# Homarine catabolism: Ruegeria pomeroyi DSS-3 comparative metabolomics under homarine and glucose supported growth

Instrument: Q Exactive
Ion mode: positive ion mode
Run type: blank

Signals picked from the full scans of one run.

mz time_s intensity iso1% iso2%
311.1186 461 1.2e6 9 -
100.1125 463 4.7e5 7 -
118.0654 463 4.0e5 - -
141.1135 463 2.6e5 - -
146.9804 464 4.3e5 - -
289.1366 465 1.3e6 8 -
144.9822 465 9.1e5 - -
124.1002 467 4.5e7 - -
118.1229 467 8.9e6 7 -
123.0970 467 1.1e6 - -
98.0717 467 4.7e5 - -
182.1532 467 4.4e5 - -
97.0765 467 4.1e5 - -
141.0738 467 3.9e5 - -
110.0716 467 3.1e5 - -
112.0872 467 2.8e5 - -
122.0715 467 2.6e5 - -
95.0609 467 2.4e5 - -
140.0818 467 2.2e5 - -
123.1032 468 3.8e5 - -
171.0279 470 7.0e5 - -
155.0539 471 2.7e7 3 1
361.1691 471 2.6e5 13 -
156.0511 472 4.2e5 - -
196.0805 472 2.1e5 - -
287.1186 473 1.7e6 6 -
139.1427 474 2.7e5 - -
61.0404 475 9.9e6 1 -
236.1353 475 2.4e5 - -
133.0721 475 2.4e7 0 -
90.0668 475 2.8e6 2 -
134.0754 475 8.3e5 14 -
134.0691 475 3.7e5 - -
178.1298 475 3.1e5 - -
102.0666 476 5.0e5 4 -
265.1367 476 2.6e5 - -
118.0654 484 3.5e5 - -
139.1428 488 4.6e5 6 -
268.1129 489 1.7e6 7 1
174.0986 489 2.2e5 7 -
118.0654 492 3.7e5 - -
145.0720 493 3.4e6 5 1
163.0826 493 1.0e6 5 -
116.0458 493 4.4e5 - -
347.1398 493 1.9e5 - -
185.0646 494 4.5e6 4 1
246.1310 494 8.6e5 8 -
73.0403 494 4.8e5 - -
201.0385 494 3.0e5 - -
199.1051 503 5.3e5 6 -
139.0727 503 3.2e5 4 -
127.0729 503 2.0e5 - -
126.1366 507 2.0e5 - -
215.0751 510 2.6e5 6 -
118.0654 516 4.6e5 - -
112.0509 516 2.7e5 - -
277.1367 517 2.1e5 - -
86.0606 518 3.9e5 6 -
104.0710 518 4.8e6 5 -
299.1186 518 2.7e5 8 -
164.0669 521 2.0e5 - -
130.1591 522 6.7e6 0 -
62.0608 522 3.5e5 - -
131.1625 523 6.0e5 5 -
156.0515 523 2.7e5 - -
177.0361 524 3.0e6 5 -
118.0654 524 5.0e5 - -
331.0828 525 4.8e5 13 -
218.0626 525 2.0e5 9 -
193.0101 526 5.3e5 5 9
258.1175 526 2.4e5 - -
154.0510 526 2.0e5 - -
155.0541 527 2.3e7 4 -
154.0571 527 4.3e5 - -
126.1366 528 1.4e6 - -
114.0917 528 2.3e5 9 -
138.0276 528 1.9e5 - -
119.0898 529 2.6e5 - -
340.1453 531 6.8e5 - -
80.1316 531 4.8e5 7 -
227.0862 534 6.2e6 5 1
118.0865 534 5.4e6 - -
243.0603 534 5.4e5 7 -
338.3417 534 4.1e5 - -
318.1633 534 3.1e5 - -
145.0720 539 1.8e6 5 -
205.1044 540 6.1e6 6 1
133.0721 540 1.5e6 3 -
257.0969 540 1.9e5 - -
194.0847 544 2.8e5 - -
122.0814 545 1.6e6 4 1
217.1043 548 5.1e5 8 -
235.1149 548 2.3e5 - -
88.1126 552 3.2e5 8 -
212.0951 559 6.4e6 7 -
116.0709 564 3.2e5 - -
77.1097 564 3.0e5 5 -
121.1022 564 2.4e5 - -
123.1147 564 3.7e6 6 1
122.1085 564 9.2e5 - -
118.0654 574 4.1e5 - -
277.1367 576 4.9e5 - -
336.0531 577 4.4e5 - -
118.0654 577 3.5e5 - -
550.0631 578 2.8e5 - -
718.0586 578 2.3e5 - -
285.0469 579 2.8e5 - -
98.0717 580 1.1e6 - -
101.0714 580 1.1e6 - -
73.0767 580 8.1e5 - -
97.0765 580 7.0e5 - -
141.1134 580 6.3e5 - -
141.0738 580 4.9e5 - -
181.0114 580 4.5e5 - -
140.0818 580 4.3e5 - -
118.0654 580 4.1e5 - -
110.0716 580 3.7e5 - -
124.0871 580 3.3e5 - -
155.0541 580 3.2e5 - -
122.0715 580 3.2e5 - -
124.1003 580 3.0e5 - -
126.0664 580 3.0e5 - -
75.0560 580 3.0e5 - -
111.0920 580 2.7e5 - -
85.0766 580 2.3e5 - -
99.0558 580 2.3e5 - -
89.0715 580 2.1e5 - -
113.0712 580 2.0e5 - -
87.0559 580 2.0e5 - -
198.0106 580 2.0e5 - -
553.0587 582 6.9e5 - -
179.0406 582 5.7e5 - -
556.0543 582 2.3e5 - -
713.0670 583 6.9e6 11 80
711.0700 583 5.8e6 - -
717.0610 583 3.1e6 - -
719.0581 583 1.3e6 - -
338.0501 583 9.5e5 - -
446.0537 583 7.4e5 - -
444.0567 583 6.3e5 - -
499.0570 583 6.2e5 - -
551.0617 583 5.5e5 - -
177.0435 583 5.3e5 - -
448.0507 583 4.6e5 - -
605.0631 583 2.9e5 - -
606.0618 583 2.3e5 - -
552.0602 584 7.5e5 - -
554.0572 584 6.2e5 - -
393.0503 584 3.2e5 - -
660.0638 584 2.4e5 - -
442.0596 584 2.2e5 26 -
340.0472 585 7.3e5 - -
721.0551 585 4.2e5 9 24
342.0443 585 3.1e5 - -
658.0666 585 2.2e5 - -
709.0730 586 2.9e6 11 -
712.0680 586 7.4e5 - -
501.0541 586 4.6e5 - -
607.0601 586 3.0e5 - -
503.0510 586 2.3e5 - -
707.0760 587 7.0e5 8 -
716.0616 587 5.2e5 - -
497.0599 587 4.9e5 - -
555.0558 588 3.7e5 - -
391.0533 588 3.1e5 - -
181.0376 589 1.9e5 - -
874.0738 590 2.1e5 - -
103.1315 600 3.1e5 - -
118.0654 602 4.2e5 - -
114.0916 602 2.0e5 - -
102.1281 603 4.7e6 - -
247.0577 603 5.8e5 8 2
80.9485 610 2.2e5 - -
158.1540 611 1.2e6 10 -
86.0606 611 3.1e5 - -
190.1074 611 3.0e5 9 -
114.0917 611 2.1e5 - -
104.0710 612 3.8e6 5 1
118.0654 612 3.6e5 - -
106.0866 621 2.0e5 - -
118.0654 625 3.6e5 - -
234.0771 629 3.8e5 - -
174.0110 631 2.2e5 - -
130.0472 632 8.3e5 2 5
118.0654 632 3.5e5 - -
116.1437 632 3.2e5 - -
118.0654 643 4.0e5 - -
64.0165 645 1.9e5 - -
128.9536 646 2.9e5 - -
118.0654 653 4.0e5 7 -
181.1273 658 2.8e5 12 -
169.1274 658 2.7e5 - -
138.0883 663 2.1e5 - -
93.0743 667 5.5e6 3 -
64.0165 667 2.2e5 - -
118.0654 669 3.8e5 - -
147.0764 673 1.5e6 6 -
130.0500 673 9.1e5 6 -
84.0450 674 1.9e5 8 -
353.0555 676 1.7e6 11 2
